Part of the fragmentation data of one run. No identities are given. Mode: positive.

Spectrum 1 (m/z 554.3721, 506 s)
strong (>30%): 551.6322 554.3701
medium (5-30%): 552.6343
weak (<5%): 515.3329 550.6270

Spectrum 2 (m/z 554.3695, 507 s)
strong (>30%): 551.6338 554.3718
medium (5-30%): 552.6345
weak (<5%): 80.9484 283.2646 340.3203 353.2684 550.6298

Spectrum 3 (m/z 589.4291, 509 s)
strong (>30%): 587.5502 589.4290
medium (5-30%): 82.9447 519.2682
weak (<5%): 473.2519 554.3637

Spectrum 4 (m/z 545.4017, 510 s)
strong (>30%): 545.4022
medium (5-30%): 511.3387
weak (<5%): 543.4175

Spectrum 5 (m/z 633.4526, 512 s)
strong (>30%): 633.4551
medium (5-30%): 343.2217 345.2397 631.4445
weak (<5%): 283.2694

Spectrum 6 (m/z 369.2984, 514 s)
strong (>30%): 369.2983
medium (5-30%): 124.0866 281.1777 283.2665 367.1791

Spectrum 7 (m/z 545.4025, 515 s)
strong (>30%): 545.4014

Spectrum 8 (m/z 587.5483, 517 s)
strong (>30%): 587.5482
medium (5-30%): 584.3987 584.8972
weak (<5%): 558.0238

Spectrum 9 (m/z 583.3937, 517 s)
strong (>30%): 583.3906
medium (5-30%): 581.3810
weak (<5%): 267.2677 558.0140

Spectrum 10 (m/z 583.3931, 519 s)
strong (>30%): 583.3918
weak (<5%): 580.3729 581.3518

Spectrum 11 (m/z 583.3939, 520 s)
strong (>30%): 583.3925
weak (<5%): 123.0412 581.3658

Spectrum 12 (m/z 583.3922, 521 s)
strong (>30%): 583.3929
weak (<5%): 505.3327 581.3688

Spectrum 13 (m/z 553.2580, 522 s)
strong (>30%): 550.6292 551.6318 553.2578
weak (<5%): 298.3430

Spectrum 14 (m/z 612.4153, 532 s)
strong (>30%): 612.4142
medium (5-30%): 283.2636

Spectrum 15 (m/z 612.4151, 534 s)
strong (>30%): 612.4156
medium (5-30%): 123.0423 283.2660 359.2144 609.3975 610.4019
weak (<5%): 140.0657 177.1236 181.0829 197.0745 205.0830 221.1139 245.2238 271.1158 301.2094 302.2206 313.1654 331.2003 353.2818 360.2215 573.4198 610.3524 610.5875

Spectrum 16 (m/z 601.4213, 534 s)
strong (>30%): 301.2114
medium (5-30%): 302.2163
weak (<5%): 447.2939

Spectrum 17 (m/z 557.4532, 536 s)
strong (>30%): 301.2122
medium (5-30%): 140.0655 199.1353 221.1122 223.0915 255.1199 267.1197 302.2161 311.2950 555.2733 555.3115

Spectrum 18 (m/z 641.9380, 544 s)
strong (>30%): 641.9359
medium (5-30%): 283.2666 284.2715 311.2942 312.3016 607.3835
weak (<5%): 638.5992 639.6184

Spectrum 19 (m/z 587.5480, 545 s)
strong (>30%): 587.5507
medium (5-30%): 361.2293
weak (<5%): 585.3666 585.4142

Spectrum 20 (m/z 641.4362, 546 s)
strong (>30%): 641.4354
medium (5-30%): 283.2653 311.2944
weak (<5%): 80.9470 184.8847 312.2984 607.3851 638.6031 639.6094

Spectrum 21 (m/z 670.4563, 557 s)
strong (>30%): 670.4594
medium (5-30%): 311.2977 312.2969 667.6506
weak (<5%): 196.8636 283.2588

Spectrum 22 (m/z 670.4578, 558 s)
strong (>30%): 670.4579
weak (<5%): 80.9486 311.2953 385.2355 572.8035 667.6456

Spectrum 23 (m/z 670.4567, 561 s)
strong (>30%): 670.4576
medium (5-30%): 311.3000
weak (<5%): 284.2675 300.8043 312.3007 667.4457

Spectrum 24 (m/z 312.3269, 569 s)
strong (>30%): 312.3277
medium (5-30%): 116.1068 181.0836 197.0767 237.1096

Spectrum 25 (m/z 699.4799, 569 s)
strong (>30%): 699.4800
medium (5-30%): 184.8877
weak (<5%): 123.0404 123.0822 137.0545 197.0802 284.8158 311.2982 697.3625

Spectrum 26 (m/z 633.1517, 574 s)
strong (>30%): 633.1505
weak (<5%): 73.0463 149.0444 223.0638 224.0636 225.0622 227.0375 266.9970 267.9981 268.9964 282.0500 283.0509 285.0082 286.0170 287.0028 299.0681 300.0644 301.0577 341.0173 342.7745 343.0135 355.0677 356.0727 357.0676 358.0662 359.0246 361.0251 373.1030 431.0883

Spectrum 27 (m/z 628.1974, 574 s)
strong (>30%): 223.0642 285.0105 299.0628 355.0693 356.0708
medium (5-30%): 73.0476 80.9470 91.0574 149.0437 167.0552 224.0647 225.0437 266.9980 268.0024 281.0498 282.0517 286.0076 287.0156 297.0842 300.0653 301.0634 341.0177 357.0672 358.0645 359.0259 360.0306 371.1016 372.0988 373.0806 429.0858 430.0923 625.0397
weak (<5%): 197.0820 226.0657 342.0131 625.3151

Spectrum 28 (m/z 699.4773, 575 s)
strong (>30%): 699.4775
medium (5-30%): 242.8474 384.3279 401.3527 505.3381 665.6016

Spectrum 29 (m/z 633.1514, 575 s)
strong (>30%): 633.1511
medium (5-30%): 283.2639 357.0664
weak (<5%): 80.9497 184.8855 224.0653 299.0602 356.0701 359.0692 630.4020

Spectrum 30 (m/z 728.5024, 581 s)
strong (>30%): 728.5016
medium (5-30%): 184.8873 242.8457 447.3022

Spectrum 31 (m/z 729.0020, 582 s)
strong (>30%): 729.0020
medium (5-30%): 184.8864 311.1454

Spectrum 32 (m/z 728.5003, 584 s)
strong (>30%): 728.4987
weak (<5%): 184.8867 685.4281

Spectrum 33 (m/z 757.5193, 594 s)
strong (>30%): 757.5182
medium (5-30%): 253.1053

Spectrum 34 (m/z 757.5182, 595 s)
strong (>30%): 757.5234
medium (5-30%): 137.0572 184.8886
weak (<5%): 80.9491 343.7708

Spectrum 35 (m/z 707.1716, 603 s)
strong (>30%): 707.1696
weak (<5%): 90.9755 223.0629 256.8234 281.0486 286.0070 287.0116 297.0831 299.0638 341.0186 355.0741 356.0707 357.0671 360.0248 360.0490 361.0243 371.1017 373.0901 431.0838 432.0896 446.1248

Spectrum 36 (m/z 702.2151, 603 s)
strong (>30%): 355.0692
medium (5-30%): 147.0647 149.0446 223.0627 224.0686 225.0465 266.9997 267.9991 281.0512 285.0083 297.0800 299.0623 300.0601 341.0174 342.0198 356.0708 357.0685 359.0264 360.0279 361.0297 371.1001 372.1015 429.0894 430.0888 431.0851 445.1158
weak (<5%): 73.0455 167.0556 184.8887 207.0300 226.0434 286.0087 298.0864 301.0656 343.0089 373.0978

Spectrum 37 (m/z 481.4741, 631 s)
strong (>30%): 226.2158 282.2804
medium (5-30%): 225.2314 227.2204 243.2443 281.2939 283.2819 299.3024 310.3137
weak (<5%): 123.0420 184.8879 198.1844 223.0969 300.3102

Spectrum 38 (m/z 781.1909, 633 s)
strong (>30%): 781.1893
medium (5-30%): 355.0692 356.0709 357.0686
weak (<5%): 74.0486 82.9434 149.0470 223.0633 224.0643 225.0610 253.1106 258.8224 266.9962 267.9963 281.0511 282.0565 284.8124 285.0109 286.0092 297.0833 299.0645 300.0606 301.0636 358.0703 359.0291 359.0666 360.0347 361.0334 371.1033 372.0983 373.0956 374.1040 429.0844 431.0791 447.1206 777.5502

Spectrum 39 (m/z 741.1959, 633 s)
strong (>30%): 149.0434 167.0542 281.0497 299.0621 300.0610 341.0185 355.0708 359.0279
medium (5-30%): 73.0478 147.0648 150.0433 207.0331 221.0862 222.0845 225.0412 239.0955 240.0939 282.0497 283.0480 285.0124 301.0580 324.9940 326.9643 342.0184 343.0139 344.9792 356.0717 357.0649 360.0268 361.0309 415.0352 416.0374 417.0445 429.0903 430.0899 503.1074

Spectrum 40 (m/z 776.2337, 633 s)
strong (>30%): 223.0634 299.0619 355.0705 356.0698 359.0295
medium (5-30%): 73.0470 147.0642 167.0540 224.0631 225.0420 267.0007 281.0501 282.0538 285.0127 286.0105 297.0851 300.0575 341.0161 343.0150 357.0685 358.0748 360.0324 361.0354 371.1036 372.1030 373.0802 415.0302 417.0312 429.0905 430.0906 431.0872 445.1236 503.1083
weak (<5%): 123.0438 267.9984 301.0641

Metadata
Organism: Homo sapiens
MS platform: maXis
Preparation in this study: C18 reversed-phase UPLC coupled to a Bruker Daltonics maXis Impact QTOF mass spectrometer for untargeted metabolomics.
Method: C18 RP-UPLC, Bruker maXis Impact
Dataset: ONR Fecal match - ONR Plasma match
Keywords: human feces, human plasma
Accession: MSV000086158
